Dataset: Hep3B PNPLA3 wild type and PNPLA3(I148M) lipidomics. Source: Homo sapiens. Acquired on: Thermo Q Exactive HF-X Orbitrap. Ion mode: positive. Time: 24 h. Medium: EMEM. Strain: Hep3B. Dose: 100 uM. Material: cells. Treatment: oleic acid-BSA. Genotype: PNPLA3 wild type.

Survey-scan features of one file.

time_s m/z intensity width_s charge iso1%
59 224.1855 1.0e6 10 1 12
59 252.2168 7.4e5 8 - -
61 423.1987 5.9e5 9 - -
61 264.1804 5.9e5 8 - -
62 322.1859 2.9e6 8 - -
62 273.0908 1.0e6 8 1 28
62 306.2901 7.1e5 11 1 20
62 251.1641 5.7e5 10 1 19
63 284.1855 6.1e5 7 - -
63 239.1277 5.9e5 8 - -
64 228.1957 1.4e6 8 1 14
65 357.9559 5.1e6 7 1 14
65 570.9299 1.3e6 6 1 30
65 346.2222 9.7e5 8 - -
66 318.1909 2.2e6 8 1 19
66 323.1463 7.6e5 10 1 19
66 473.2642 7.4e5 10 1 27
67 488.2998 2.4e6 9 1 28
67 338.2534 1.3e6 9 1 26
67 514.3162 1.2e6 11 1 45
67 322.2585 6.9e5 9 - -
67 294.2273 6.9e5 10 - -
67 340.2115 6.1e5 8 1 19
68 453.1671 5.4e6 10 1 25
68 488.2641 4.1e6 10 1 31
68 474.2847 2.4e6 10 1 34
69 299.1827 1.2e6 9 - -
69 446.2534 9.7e5 10 1 26
71 437.1932 7.9e6 11 1 23
71 225.1960 4.1e6 8 1 17
71 281.1381 2.8e6 10 1 15
71 417.2173 2.2e6 10 1 14
71 544.3631 8.9e5 10 - -
71 249.2058 7.3e5 8 - -
72 274.2739 3.8e6 281 1 18
72 360.1802 3.0e6 9 1 26
72 332.1490 2.2e6 9 1 25
72 315.1223 9.4e5 8 1 17
72 230.1903 6.0e5 5 1 24
73 331.2489 1.9e6 9 1 24
73 353.0783 7.3e5 8 1 20
73 313.3211 7.4e6 10 1 21
73 288.2895 2.8e6 10 1 19
73 343.2953 2.4e6 7 1 21
74 240.2321 1.6e6 9 1 14
77 301.2848 2.9e6 6 1 16
77 272.2582 7.6e5 18 1 18
83 230.2478 6.9e6 6 1 16
83 306.2637 4.6e6 8 1 17
85 366.1391 1.8e6 10 - -
86 361.1837 7.2e5 10 - -
87 254.2477 7.8e5 8 1 18
88 388.2115 5.8e6 10 1 25
88 387.1911 8.1e5 10 1 24
89 360.1803 3.2e6 10 - -
89 288.2532 2.4e6 10 1 17
89 343.1538 2.1e6 10 1 23
89 381.1096 9.2e5 10 - -
92 310.1799 9.8e5 10 1 27
93 298.2739 2.2e6 7 1 21
93 280.2634 2.0e6 8 1 22
93 312.2296 1.2e6 10 1 18
93 291.2316 6.7e5 12 1 24
93 311.2093 6.3e5 10 1 15
94 267.1719 5.8e6 10 1 15
95 298.3467 1.0e6 12 1 21
97 324.2168 2.6e6 11 1 21
98 371.3266 8.4e5 8 1 19
99 378.3212 6.0e5 10 1 19
100 279.1590 6.0e6 10 1 18
100 301.1409 3.8e6 10 1 18
100 342.1674 9.8e5 10 1 24
100 317.1148 8.9e5 10 1 20
100 316.3209 6.9e5 13 1 21
100 579.2928 6.4e5 9 1 34
100 340.2304 6.3e5 8 1 22
101 268.2634 9.3e5 10 1 19
101 286.2739 7.1e5 9 1 21
103 329.3161 8.0e5 8 1 22
104 468.3085 1.9e6 9 1 26
107 568.3397 8.2e5 11 1 37
108 468.3894 1.0e6 30 1 30
109 512.4157 1.4e6 46 1 29
109 556.4418 1.3e6 48 1 32
109 526.2928 8.6e5 7 1 30
113 544.3397 1.7e6 13 1 30
113 494.3241 6.6e6 11 1 27
113 332.3310 4.0e6 13 1 25
115 502.2928 1.7e6 7 1 27
115 258.2791 1.7e6 8 1 17
116 520.3398 1.2e6 18 1 29
125 316.2845 9.3e5 12 1 21
126 482.3242 2.1e6 10 1 27
128 326.3780 1.5e6 14 1 25
130 790.5884 6.1e5 62 - -
130 330.3365 1.0e6 11 1 20
133 339.2893 1.4e6 8 1 24
135 302.3052 2.6e6 8 1 19
135 746.5621 9.1e5 65 1 45
135 508.3398 7.7e5 10 1 30
136 702.5360 1.3e6 101 1 45
139 546.3553 8.0e5 18 1 35
147 482.4050 1.9e6 58 1 29
147 688.5203 1.2e6 18 1 48
147 394.3525 7.2e5 32 - -
149 644.4941 1.9e6 15 1 34
150 400.3419 6.6e6 7 1 26
150 438.3788 1.1e6 37 - -
150 350.3262 1.0e6 21 - -
151 600.4679 2.4e6 16 1 38
152 311.2555 9.5e5 20 1 24
152 527.4347 7.5e5 62 - -
154 556.4417 3.3e6 16 1 33
155 518.3216 7.5e6 8 1 26
155 429.2610 1.3e6 7 1 34
155 534.2950 6.5e5 8 1 25
155 512.4156 3.8e6 14 1 29
155 286.3102 7.9e5 8 1 21
155 499.5877 7.6e5 9 - -
155 493.1225 7.3e5 10 - -
157 540.4469 1.5e6 90 - -
157 229.6742 1.1e6 217 - -
157 478.3295 6.1e5 8 - -
157 468.3894 3.8e6 13 1 31
157 496.4203 1.2e6 107 1 32
157 672.5252 1.1e6 82 1 36
157 716.5514 8.3e5 65 - -
158 452.3944 7.3e5 79 1 35
158 246.2427 5.9e5 284 - -
160 424.3630 2.7e6 14 1 21
160 407.3362 6.6e5 7 - -
161 584.4730 1.4e6 98 1 42
162 464.3580 7.7e6 15 1 27
162 380.3368 1.9e6 13 1 27
162 469.3133 1.6e6 11 1 31
163 363.3102 1.2e6 14 1 24
164 567.3551 8.9e5 7 1 35
165 544.3370 3.3e6 9 1 29
165 529.3612 1.0e6 15 - -
165 525.8598 8.0e5 7 - -
165 336.3106 6.3e5 14 1 22
165 550.3748 6.1e5 7 - -
165 532.9763 6.1e5 7 - -
166 486.3455 1.1e6 6 - -
166 509.3343 8.1e5 7 1 26
166 346.3329 5.9e5 7 1 27
168 360.3621 2.1e6 11 1 31
168 628.4992 1.2e6 100 - -
168 502.2898 7.8e5 7 1 23
170 330.3000 1.0e6 12 1 24
172 420.3320 8.1e5 14 1 23
175 654.3318 1.9e6 9 1 35
175 637.3051 1.7e6 9 1 34
175 681.3428 6.6e5 21 - -
176 760.5788 8.2e5 49 1 47
182 480.3450 2.9e6 13 1 27
187 335.2214 5.8e5 14 1 21
189 408.2930 4.5e6 10 1 28
189 470.2149 1.4e6 11 1 27
190 482.3608 2.3e6 13 1 28
192 510.3557 7.4e6 12 1 28
197 358.3679 1.1e6 11 1 25
200 508.3764 8.1e5 13 1 30
200 536.3710 7.4e5 11 1 34
207 554.1759 1.5e6 8 1 48
207 371.1012 8.7e5 8 1 32
221 716.5520 1.1e6 22 - -
221 430.3892 5.7e5 6 1 28
224 672.5256 1.8e6 21 1 39
228 628.4995 2.5e6 19 1 37
228 428.3731 1.3e6 10 - -
228 353.2661 1.2e6 7 1 22
228 374.3628 6.1e5 11 1 23
230 717.5492 6.8e5 7 1 39
231 584.4732 3.4e6 18 1 30
232 650.4389 2.7e6 27 1 38
235 540.4469 3.7e6 17 1 31
237 676.4544 2.5e6 20 1 41
238 496.4206 4.1e6 15 1 27
238 520.8764 1.1e6 5 - -
238 527.8988 1.0e6 9 - -
239 506.3597 5.8e5 12 1 47
240 562.3263 1.3e6 10 1 34
240 1047.7342 8.1e5 8 1 55
241 761.5719 9.8e5 14 1 43
241 338.3414 5.8e5 35 1 21
242 379.2816 8.0e6 8 1 25
242 738.6051 2.3e6 6 1 52
242 357.2996 1.7e6 8 1 24
242 524.3243 1.4e6 13 - -
242 265.2524 1.2e6 8 1 21
242 735.5746 1.1e6 6 1 44
242 756.6151 1.1e6 6 1 43
242 742.5640 6.1e5 13 - -
243 743.5602 2.4e6 14 1 45
243 339.2891 1.8e6 8 1 21
243 504.3060 1.5e6 7 1 31
243 524.3336 1.1e6 12 - -
243 374.3260 8.5e5 8 - -
243 441.2523 7.5e5 14 1 35
243 395.2559 6.0e5 7 - -
244 550.3866 7.9e6 12 1 33
244 452.3942 2.5e6 15 1 32
244 341.3050 1.0e6 8 1 21
245 352.2456 6.3e5 31 - -
248 408.3681 2.0e6 14 1 26
248 391.3413 9.5e5 13 1 24
249 508.3399 1.3e6 9 1 28
252 364.3420 8.1e5 12 1 20
270 430.3641 1.8e6 13 1 27
270 228.1959 1.0e6 13 1 14
270 226.1802 8.6e5 13 1 12
270 408.3084 7.3e5 14 1 26
270 431.3846 7.0e5 13 1 27
272 538.3869 1.2e6 12 1 29
284 508.3764 1.4e6 18 1 30
288 466.3293 6.3e5 8 1 29
293 628.1949 1.6e6 6 1 58
295 510.3920 1.5e6 17 1 31
296 538.3868 2.2e6 15 1 30
300 228.1959 1.0e6 14 1 13
300 430.3640 1.0e6 14 1 25
306 725.6878 6.9e5 26 1 47
307 745.6567 4.2e6 28 1 43
312 747.6796 7.4e5 17 1 33
314 429.2104 7.2e5 13 1 23
318 284.2947 1.5e6 12 1 19
325 288.9220 6.1e5 18 - -
325 352.2457 6.1e5 26 - -
327 704.6327 1.1e6 30 1 21
328 723.6011 6.4e6 18 1 49
328 546.3532 6.6e5 11 1 32
328 739.5738 1.7e6 13 1 49
328 327.2269 6.7e5 11 1 21
332 747.6774 7.0e5 4 1 35
333 746.6590 2.0e6 17 - -
335 451.3613 6.2e5 17 - -
336 436.3250 1.4e6 18 1 20
336 490.3889 5.8e5 17 - -
339 436.3417 6.8e6 17 - -
340 520.4360 1.3e6 15 1 41
340 868.6458 6.2e5 13 2 110
342 450.3575 2.2e6 17 - -
342 431.2372 1.5e6 14 - -
342 464.3733 8.5e5 17 - -
343 464.3369 3.1e6 16 - -
343 408.3107 6.7e5 11 1 38
344 438.3188 6.1e5 14 1 32
345 819.5167 4.9e6 13 1 54
345 209.0808 3.1e6 12 1 15
345 279.1590 2.6e6 13 1 21
346 437.3451 1.9e6 17 - -
347 465.3404 9.0e5 17 - -
348 435.3215 5.7e6 18 - -
355 393.2978 1.4e6 8 1 23
358 897.6673 6.5e5 11 2 88
362 578.4181 1.1e6 17 1 33
363 552.4025 1.7e6 15 1 35
369 747.6772 8.5e5 28 - -
370 718.6461 1.3e6 31 - -
370 605.4093 6.8e5 9 1 41
370 760.6919 5.9e5 27 1 64
371 745.6566 7.3e6 24 1 43
371 723.6010 7.2e6 23 1 49
371 665.5978 1.9e6 28 1 49
371 683.6084 1.8e6 23 1 46
371 699.6036 1.5e6 20 1 52
371 739.5739 1.0e6 23 1 55
371 759.6723 7.1e5 24 1 43
372 719.6491 6.7e5 21 1 29
373 623.8032 7.1e5 6 3 102
374 704.6342 1.5e6 19 1 28
374 926.6883 9.5e5 7 2 120
375 725.6877 1.8e6 19 1 47
376 570.4575 2.5e6 443 1 35
377 367.3359 1.1e6 9 1 30
381 401.3413 8.4e5 7 1 30
382 955.7091 8.5e5 6 2 108
382 643.1507 6.2e5 9 3 125
383 702.2141 2.4e6 5 1 64
383 729.2246 7.3e5 5 1 55
389 759.6722 9.4e5 42 - -
390 790.5890 6.8e5 67 - -
391 702.5366 1.5e6 324 - -
391 747.6760 9.1e5 12 - -
391 984.7297 8.3e5 7 2 128
392 662.4977 9.6e5 7 3 91
393 614.4838 2.3e6 334 1 36
393 527.4348 7.6e5 280 1 23
393 760.6923 7.3e5 50 - -
394 723.6009 8.1e6 42 1 50
394 745.6565 7.9e6 41 - -
394 658.5100 1.9e6 320 - -
394 482.4050 1.8e6 415 - -
394 739.5737 1.3e6 39 1 42
394 726.6890 7.9e5 33 1 30
395 703.6281 5.3e6 55 1 31
397 725.6876 1.7e6 34 - -
397 312.3259 8.5e5 8 1 13
397 746.6595 3.3e6 40 - -
399 526.4313 2.4e6 416 - -
399 747.6730 7.9e5 6 - -
400 681.8450 7.9e5 8 3 114
400 1013.7510 7.4e5 7 2 107
404 536.4077 6.7e5 14 1 36
405 494.3604 1.3e6 7 1 27
409 701.1927 9.3e5 7 3 112
409 1042.7719 5.9e5 7 2 114
412 463.3534 1.1e6 24 1 35
412 482.3241 9.1e5 37 - -
415 538.4234 9.6e5 17 1 39
417 720.5439 5.8e5 7 3 132
421 859.6056 7.1e5 20 1 63
423 457.2714 1.2e6 36 1 28
424 441.2975 4.4e6 36 1 27
425 419.3155 5.0e6 28 1 27
425 729.6503 1.4e6 32 1 56
425 464.3736 9.2e5 32 - -
425 747.6768 8.8e5 29 - -
426 700.6068 9.5e5 56 - -
426 739.8871 6.5e5 8 3 142
427 718.6461 1.8e6 52 1 46
427 352.2457 6.5e5 10 1 22
428 682.6538 4.9e6 49 1 24
428 665.5978 2.7e6 51 1 52
428 683.6083 2.4e6 52 1 47
428 699.6036 1.7e6 76 - -
436 492.4025 8.3e5 12 1 38
436 360.3235 6.5e5 11 1 23
436 338.3416 2.4e6 12 1 23
436 470.4203 9.6e5 11 1 35
443 647.5123 5.8e5 14 1 45
444 297.2788 3.7e6 7 1 20
444 265.2526 8.0e5 7 1 18
445 776.2325 1.7e6 5 - -
445 777.2333 1.3e6 5 1 74
445 344.2948 1.2e6 7 1 26
446 217.1047 6.2e5 206 - -
447 759.6722 9.0e5 30 - -
448 729.6504 1.1e6 28 1 44
449 385.2736 7.8e6 6 1 28
449 745.6567 6.7e6 32 1 45
449 867.5170 2.6e6 5 1 49
449 889.4991 1.6e6 5 1 57
449 760.6914 8.1e5 17 1 57
451 722.5334 5.8e5 11 1 49
455 564.4024 8.7e5 6 1 32
456 673.5281 2.3e6 13 1 39
456 606.4493 1.7e6 13 1 35
457 725.6877 1.2e6 41 1 48
459 814.5593 6.3e5 13 1 53
460 650.4756 6.9e5 18 1 38
462 810.5278 1.8e6 13 1 49
463 311.2579 9.2e5 14 1 19
465 860.5437 1.0e6 7 1 58
471 886.5595 1.1e6 7 1 59
475 836.5439 1.9e6 8 1 53
475 337.2736 8.8e5 8 1 21
483 366.3731 6.5e5 8 1 26
484 720.5172 8.1e5 12 1 41
489 661.5280 1.6e6 12 1 40
495 822.5648 7.0e5 16 1 59
496 798.5641 1.7e6 21 1 50
496 385.2736 8.7e5 17 1 27
497 676.4912 1.4e6 24 1 40
497 886.5593 1.2e6 7 1 60
497 722.5335 7.6e5 11 1 45
497 862.5591 5.8e5 12 1 53
502 812.5435 1.9e6 7 1 46
502 852.5536 7.4e5 13 1 52
502 359.2579 6.9e5 7 1 28
503 824.5798 9.7e5 34 1 53
505 719.5702 9.9e5 16 1 44
505 776.5786 1.7e6 16 1 47
509 687.5434 9.6e5 21 1 39
511 788.5449 9.6e5 8 1 52
512 850.2509 1.2e6 6 1 73
516 679.5748 1.4e6 22 1 46
517 429.3726 1.8e6 7 - -
517 430.3795 1.6e6 7 1 29
517 469.3652 1.2e6 7 1 43
517 448.3908 8.7e5 8 1 27
517 717.5540 2.9e6 10 1 43
517 710.4754 1.0e6 7 1 43
517 271.1515 7.7e5 170 1 14
523 659.5998 6.6e5 25 - -
524 828.5535 1.2e6 18 1 52
524 638.6274 5.9e5 25 - -
526 812.5432 3.4e6 6 1 48
526 313.2735 1.6e6 8 1 25
526 795.5162 9.7e5 7 1 52
526 520.4335 7.8e5 7 1 41
526 817.4982 6.4e5 7 1 44
527 498.4512 1.1e6 7 1 28
527 799.5683 6.7e5 40 - -
527 657.5926 5.6e6 25 1 48
527 639.5821 1.4e6 25 1 54
527 567.4575 7.8e5 19 - -
528 736.4906 5.0e6 8 1 47
528 1022.6622 9.4e5 6 1 54
